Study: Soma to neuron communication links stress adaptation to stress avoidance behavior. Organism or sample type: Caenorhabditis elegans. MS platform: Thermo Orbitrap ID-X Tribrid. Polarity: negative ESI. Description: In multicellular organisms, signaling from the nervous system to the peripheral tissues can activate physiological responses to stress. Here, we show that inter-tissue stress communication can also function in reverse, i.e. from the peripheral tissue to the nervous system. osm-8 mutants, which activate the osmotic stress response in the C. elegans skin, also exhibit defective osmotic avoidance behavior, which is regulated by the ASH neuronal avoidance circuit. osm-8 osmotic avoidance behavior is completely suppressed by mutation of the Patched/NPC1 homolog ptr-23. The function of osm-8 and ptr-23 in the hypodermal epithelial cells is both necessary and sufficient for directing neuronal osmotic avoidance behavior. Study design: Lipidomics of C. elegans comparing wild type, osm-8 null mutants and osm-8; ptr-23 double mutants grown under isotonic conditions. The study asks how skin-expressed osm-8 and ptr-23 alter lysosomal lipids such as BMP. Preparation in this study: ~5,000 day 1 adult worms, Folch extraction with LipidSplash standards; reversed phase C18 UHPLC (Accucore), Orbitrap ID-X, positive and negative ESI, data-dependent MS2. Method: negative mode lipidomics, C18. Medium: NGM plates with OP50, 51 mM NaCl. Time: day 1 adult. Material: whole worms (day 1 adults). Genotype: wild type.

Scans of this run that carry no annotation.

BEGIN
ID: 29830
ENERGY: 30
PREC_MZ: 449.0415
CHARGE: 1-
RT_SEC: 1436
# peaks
70.9087, 24
121.0299, 67
141.0176, 50
203.0330, 100
284.2676, 33
329.3082, 24
END

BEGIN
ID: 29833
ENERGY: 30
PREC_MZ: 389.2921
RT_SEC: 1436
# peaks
59.0138, 100
143.9918, 4
END

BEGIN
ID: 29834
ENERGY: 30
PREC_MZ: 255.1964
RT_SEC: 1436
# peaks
255.2041, 3
255.2329, 100
END

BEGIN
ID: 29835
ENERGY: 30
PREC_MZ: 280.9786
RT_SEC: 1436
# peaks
54.9067, 27
116.9724, 100
END

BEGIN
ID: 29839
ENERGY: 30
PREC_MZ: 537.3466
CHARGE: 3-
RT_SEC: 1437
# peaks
157.6284, 77
190.1114, 70
254.8254, 65
296.8307, 71
460.5038, 89
477.3274, 100
494.6774, 75
END

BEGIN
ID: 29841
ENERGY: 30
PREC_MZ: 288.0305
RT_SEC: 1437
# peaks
59.0139, 100
203.9731, 15
227.9731, 17
228.9805, 4
END

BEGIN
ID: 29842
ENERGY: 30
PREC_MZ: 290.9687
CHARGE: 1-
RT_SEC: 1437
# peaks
59.0139, 11
61.9883, 100
127.0022, 6
END

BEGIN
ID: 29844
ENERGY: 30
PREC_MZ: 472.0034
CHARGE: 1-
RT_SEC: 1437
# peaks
61.9885, 51
143.9918, 100
351.8559, 27
END

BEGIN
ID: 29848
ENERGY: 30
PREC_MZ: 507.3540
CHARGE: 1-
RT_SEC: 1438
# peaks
59.0139, 100
62.2560, 23
65.0427, 22
74.3425, 21
154.7352, 21
304.9760, 22
END

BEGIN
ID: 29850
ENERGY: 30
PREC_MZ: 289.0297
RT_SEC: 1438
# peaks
59.0138, 100
60.0172, 13
61.9886, 4
186.9633, 7
190.1706, 4
204.9751, 12
228.9758, 12
END

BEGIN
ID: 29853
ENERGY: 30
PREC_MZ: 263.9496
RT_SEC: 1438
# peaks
85.9987, 96
106.7435, 100
109.2810, 98
159.6290, 85
END

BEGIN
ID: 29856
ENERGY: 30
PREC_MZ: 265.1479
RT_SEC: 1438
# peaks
96.9599, 13
121.0294, 100
235.0005, 12
265.1474, 26
END

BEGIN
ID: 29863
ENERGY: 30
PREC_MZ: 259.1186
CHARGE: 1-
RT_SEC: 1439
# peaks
62.2487, 28
75.3718, 27
121.0298, 100
174.5419, 35
259.1208, 61
END

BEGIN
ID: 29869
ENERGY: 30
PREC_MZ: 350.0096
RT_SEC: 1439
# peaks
59.0138, 41
61.9882, 15
121.0293, 100
330.1270, 13
END

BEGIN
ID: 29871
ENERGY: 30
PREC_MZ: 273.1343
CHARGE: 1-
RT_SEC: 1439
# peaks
50.5891, 80
59.0139, 100
68.8509, 83
79.0503, 85
89.4763, 72
129.8063, 78
144.3489, 76
END

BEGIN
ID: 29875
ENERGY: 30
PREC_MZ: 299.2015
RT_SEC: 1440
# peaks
59.0138, 43
217.0031, 45
239.1591, 28
246.3063, 19
299.2022, 100
END

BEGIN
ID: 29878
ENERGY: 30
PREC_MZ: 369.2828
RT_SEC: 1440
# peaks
59.0138, 56
61.9883, 29
87.9971, 19
99.0089, 30
146.9664, 24
150.9737, 16
228.1518, 17
369.2820, 100
END

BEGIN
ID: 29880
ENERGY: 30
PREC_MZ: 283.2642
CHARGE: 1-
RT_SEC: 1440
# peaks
283.1833, 1
283.2643, 100
283.3300, 1
283.3465, 1
END

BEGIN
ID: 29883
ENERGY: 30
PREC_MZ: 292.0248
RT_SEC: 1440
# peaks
59.0139, 75
61.9884, 93
101.9493, 26
193.1619, 30
194.1864, 28
207.8040, 27
232.9759, 28
248.2030, 100
END

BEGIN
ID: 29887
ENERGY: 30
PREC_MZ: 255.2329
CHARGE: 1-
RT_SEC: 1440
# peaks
255.1620, 1
255.2043, 3
255.2330, 100
255.3035, 1
END

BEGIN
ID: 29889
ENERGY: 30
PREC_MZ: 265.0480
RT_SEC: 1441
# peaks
70.0000, 9
94.9638, 10
121.0296, 100
152.8038, 10
END

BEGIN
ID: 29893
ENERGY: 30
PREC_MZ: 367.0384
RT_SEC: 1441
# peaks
59.0139, 10
121.0295, 100
141.0168, 13
203.0327, 52
283.2649, 3
284.2678, 30
285.2723, 3
308.9700, 10
324.9642, 4
END

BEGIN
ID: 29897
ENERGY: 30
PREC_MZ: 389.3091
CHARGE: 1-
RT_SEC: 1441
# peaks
59.0139, 100
143.9915, 4
END

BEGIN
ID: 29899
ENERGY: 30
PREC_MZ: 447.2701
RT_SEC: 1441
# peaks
119.9467, 35
141.0171, 39
283.2655, 100
365.2696, 59
END

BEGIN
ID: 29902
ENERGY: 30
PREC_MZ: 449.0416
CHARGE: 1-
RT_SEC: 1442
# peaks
121.0298, 78
141.0170, 56
203.0321, 100
303.8601, 19
348.0844, 24
END

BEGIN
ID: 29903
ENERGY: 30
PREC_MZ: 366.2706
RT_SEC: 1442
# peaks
119.9472, 70
121.0296, 100
203.0337, 57
254.2979, 19
284.2683, 78
END

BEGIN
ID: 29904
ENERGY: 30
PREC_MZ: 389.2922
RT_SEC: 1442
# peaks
59.0139, 100
143.9914, 4
END

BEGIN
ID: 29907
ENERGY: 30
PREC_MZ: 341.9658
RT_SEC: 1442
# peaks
61.9882, 15
68.9957, 16
112.9857, 100
119.9474, 22
140.8201, 15
170.8555, 14
185.9773, 15
281.0901, 19
END

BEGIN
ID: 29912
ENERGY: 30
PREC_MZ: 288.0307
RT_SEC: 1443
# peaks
59.0140, 100
203.9731, 15
227.9733, 17
228.9804, 4
END

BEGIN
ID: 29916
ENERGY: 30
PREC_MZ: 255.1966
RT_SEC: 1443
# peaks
89.8899, 100
END

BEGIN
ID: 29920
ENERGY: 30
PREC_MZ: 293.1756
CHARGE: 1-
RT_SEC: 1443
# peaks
54.0112, 20
61.9884, 24
192.1171, 19
193.1605, 100
208.0748, 19
236.1071, 18
249.1867, 57
293.1777, 86
END

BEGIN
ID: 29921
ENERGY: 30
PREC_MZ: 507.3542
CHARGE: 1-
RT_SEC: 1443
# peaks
59.0137, 100
84.0411, 20
116.9728, 31
149.0111, 18
END

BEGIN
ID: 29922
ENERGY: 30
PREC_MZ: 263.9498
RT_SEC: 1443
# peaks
51.4146, 74
67.9843, 100
184.3392, 86
202.6485, 85
248.3324, 93
END

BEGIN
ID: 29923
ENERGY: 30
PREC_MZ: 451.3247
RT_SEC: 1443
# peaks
121.0297, 100
141.0170, 11
188.9908, 8
202.0231, 8
206.0075, 11
244.7220, 10
END

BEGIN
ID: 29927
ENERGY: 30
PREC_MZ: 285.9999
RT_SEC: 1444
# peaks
59.0138, 100
121.0292, 17
122.0331, 24
225.9798, 24
END

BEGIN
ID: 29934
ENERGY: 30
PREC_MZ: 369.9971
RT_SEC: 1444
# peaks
56.0366, 23
59.0139, 100
60.9361, 26
61.9884, 53
141.0169, 46
227.9738, 31
287.9948, 43
END

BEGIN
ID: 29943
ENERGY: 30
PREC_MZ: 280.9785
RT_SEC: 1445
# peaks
56.8969, 27
116.9722, 100
END

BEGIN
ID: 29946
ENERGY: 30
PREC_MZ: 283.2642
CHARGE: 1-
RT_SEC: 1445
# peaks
283.2643, 100
283.3289, 1
283.3468, 1
END

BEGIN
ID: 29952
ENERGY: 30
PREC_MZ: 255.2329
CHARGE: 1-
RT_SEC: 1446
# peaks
255.1618, 1
255.2329, 100
255.3036, 1
END

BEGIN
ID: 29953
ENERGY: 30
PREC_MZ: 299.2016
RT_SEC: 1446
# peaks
59.0140, 55
203.9918, 19
217.0040, 47
239.2122, 19
284.7843, 22
299.1993, 100
END

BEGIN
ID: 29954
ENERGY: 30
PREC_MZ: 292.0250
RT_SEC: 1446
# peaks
56.0778, 20
59.0140, 55
61.9883, 100
96.0280, 20
248.2023, 59
END

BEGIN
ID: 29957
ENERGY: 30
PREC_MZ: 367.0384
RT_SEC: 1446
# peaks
59.0138, 10
119.9467, 3
121.0294, 100
141.0168, 12
203.0325, 50
283.2643, 4
284.2679, 28
285.2713, 4
308.9700, 9
324.9657, 4
END

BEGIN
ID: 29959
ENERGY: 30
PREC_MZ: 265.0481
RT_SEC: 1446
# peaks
63.5025, 9
95.5888, 9
98.5844, 8
121.0295, 100
END

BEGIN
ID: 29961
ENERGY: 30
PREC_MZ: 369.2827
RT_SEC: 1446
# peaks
59.0139, 63
61.9883, 38
141.0174, 20
146.9660, 27
227.9736, 19
369.2831, 100
END

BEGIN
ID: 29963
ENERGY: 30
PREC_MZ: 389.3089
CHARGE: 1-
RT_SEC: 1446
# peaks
59.0139, 100
143.9913, 5
END

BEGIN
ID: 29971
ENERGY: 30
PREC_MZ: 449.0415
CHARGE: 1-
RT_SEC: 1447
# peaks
58.9113, 17
61.0312, 17
111.9563, 16
121.0298, 64
141.0172, 24
203.0323, 100
203.0536, 18
339.6841, 16
END

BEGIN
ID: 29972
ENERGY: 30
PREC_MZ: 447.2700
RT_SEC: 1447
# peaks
84.9496, 29
118.9690, 29
119.9473, 73
141.0172, 37
283.2639, 100
362.7847, 28
365.2674, 26
373.2104, 31
END

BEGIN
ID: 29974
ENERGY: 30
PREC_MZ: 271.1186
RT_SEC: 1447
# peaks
148.7546, 92
163.6418, 100
225.2678, 98
END

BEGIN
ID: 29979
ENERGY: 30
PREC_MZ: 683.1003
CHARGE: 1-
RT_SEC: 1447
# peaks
148.5740, 94
254.5715, 100
313.0538, 92
375.1577, 96
END

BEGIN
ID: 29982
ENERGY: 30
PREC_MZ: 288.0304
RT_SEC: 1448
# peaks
59.0139, 100
203.9729, 15
227.9731, 16
228.9802, 5
END

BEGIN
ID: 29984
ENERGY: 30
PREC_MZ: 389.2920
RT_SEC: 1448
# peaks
59.0138, 100
143.9909, 5
END

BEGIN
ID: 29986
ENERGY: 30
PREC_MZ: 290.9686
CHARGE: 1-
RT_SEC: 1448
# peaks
59.0138, 13
61.9883, 100
127.0011, 12
141.0168, 5
184.9542, 4
END

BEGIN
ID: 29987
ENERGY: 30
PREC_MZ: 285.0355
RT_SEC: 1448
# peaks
59.0136, 21
78.1088, 5
121.0294, 100
141.0175, 9
152.0301, 6
203.0326, 30
END

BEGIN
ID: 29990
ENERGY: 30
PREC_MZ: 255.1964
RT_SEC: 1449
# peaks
255.2036, 3
255.2328, 100
END

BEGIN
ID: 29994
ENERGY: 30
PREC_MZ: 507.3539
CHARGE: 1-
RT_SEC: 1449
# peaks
59.0139, 100
80.8928, 27
122.8074, 26
480.3367, 26
END

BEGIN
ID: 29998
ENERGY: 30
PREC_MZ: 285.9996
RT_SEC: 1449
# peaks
57.6105, 13
59.0138, 100
67.5709, 13
122.0329, 24
END

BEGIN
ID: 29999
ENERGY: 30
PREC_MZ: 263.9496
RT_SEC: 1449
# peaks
62.3331, 83
67.0438, 100
69.4199, 99
72.8345, 92
78.8026, 86
88.7173, 86
122.3163, 96
END

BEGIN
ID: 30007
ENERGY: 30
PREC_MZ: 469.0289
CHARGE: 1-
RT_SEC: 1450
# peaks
61.9883, 12
61.9951, 10
89.9354, 9
141.0166, 100
223.0194, 12
255.0701, 8
END

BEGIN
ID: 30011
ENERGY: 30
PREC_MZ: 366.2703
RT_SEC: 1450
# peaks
86.9649, 13
119.9472, 43
121.0293, 100
203.0338, 46
284.2689, 61
END

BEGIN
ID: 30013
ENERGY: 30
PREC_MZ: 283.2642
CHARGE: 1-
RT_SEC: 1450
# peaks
283.1828, 1
283.2642, 100
283.3469, 1
END

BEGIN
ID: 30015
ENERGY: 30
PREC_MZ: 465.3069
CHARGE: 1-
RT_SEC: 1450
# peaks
59.0138, 100
198.8037, 16
300.2568, 15
405.2878, 49
END

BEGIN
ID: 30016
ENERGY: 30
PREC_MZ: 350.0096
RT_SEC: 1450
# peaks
59.0139, 51
92.4022, 26
121.0294, 100
END

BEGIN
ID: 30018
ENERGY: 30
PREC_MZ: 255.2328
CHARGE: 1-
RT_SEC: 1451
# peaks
255.1618, 1
255.2328, 100
255.3035, 1
END
